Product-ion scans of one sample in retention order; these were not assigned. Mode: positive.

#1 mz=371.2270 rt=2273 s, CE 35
Peak m/z,INTENSITY
132.9451,999
177.0606,825
209.1476,67
221.0977,216
239.0879,49
264.9819,201
283.1832,474
309.1181,45
327.2258,318
353.2134,152

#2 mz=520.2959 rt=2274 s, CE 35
Peak m/z,INTENSITY
341.1235,999

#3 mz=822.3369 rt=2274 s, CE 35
Peak m/z,INTENSITY
238.0170,199
372.0761,311
432.9016,225
448.4378,370
484.0233,270
529.1464,250
553.5427,245
557.9174,100
603.4210,150
642.1701,116
647.0912,247
661.3895,211
666.2744,112
676.3409,75
691.3839,418
718.4943,555
724.0622,249
733.2957,149
737.2441,100
769.0956,223
774.8077,199
779.2179,220
791.2541,360
795.6973,496
805.3003,999

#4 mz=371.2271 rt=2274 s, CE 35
Peak m/z,INTENSITY
133.0469,999
175.0348,46
176.9771,719
209.1258,46
221.0687,234
239.2010,47
265.0891,208
283.2219,406
309.1211,60
327.2251,303
353.1411,141

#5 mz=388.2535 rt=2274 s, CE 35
Peak m/z,INTENSITY
371.4268,141
372.3000,999

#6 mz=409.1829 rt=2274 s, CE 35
Peak m/z,INTENSITY
210.9570,165
228.0763,119
276.7851,119
295.2733,129
355.2480,207
365.0481,148
379.1877,99
390.7411,327
391.4519,999

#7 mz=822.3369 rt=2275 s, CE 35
Peak m/z,INTENSITY
415.1477,268
463.3555,304
488.9277,109
514.9464,196
521.5740,234
575.4890,162
643.1805,153
649.1826,198
661.6619,204
691.2626,999
761.1808,278
762.4922,298
787.2379,268
805.3519,975

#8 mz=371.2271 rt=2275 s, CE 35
Peak m/z,INTENSITY
133.1042,999
175.0562,46
176.9835,825
209.1755,62
221.0015,260
239.1622,80
265.1461,245
283.2010,356
309.0463,53
327.2037,353
353.1178,166

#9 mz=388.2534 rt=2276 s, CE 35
Peak m/z,INTENSITY
371.4481,221
372.2834,999

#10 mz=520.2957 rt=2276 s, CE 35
Peak m/z,INTENSITY
341.1325,999

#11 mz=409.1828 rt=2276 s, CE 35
Peak m/z,INTENSITY
200.8157,86
246.0031,80
277.1551,159
305.3041,104
378.2507,73
391.1563,999

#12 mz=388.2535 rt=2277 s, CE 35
Peak m/z,INTENSITY
371.4170,237
372.2153,999

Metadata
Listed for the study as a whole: Petroselinum crispum, blank sample
Acquired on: LTQ-FT (Thermo Fisher Scientific)
This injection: organism: Petroselinum crispum; treatment: greenhouse grown; cultivar: Paramount; tissue: shoot
Dataset: LC-MS analysis of parsley
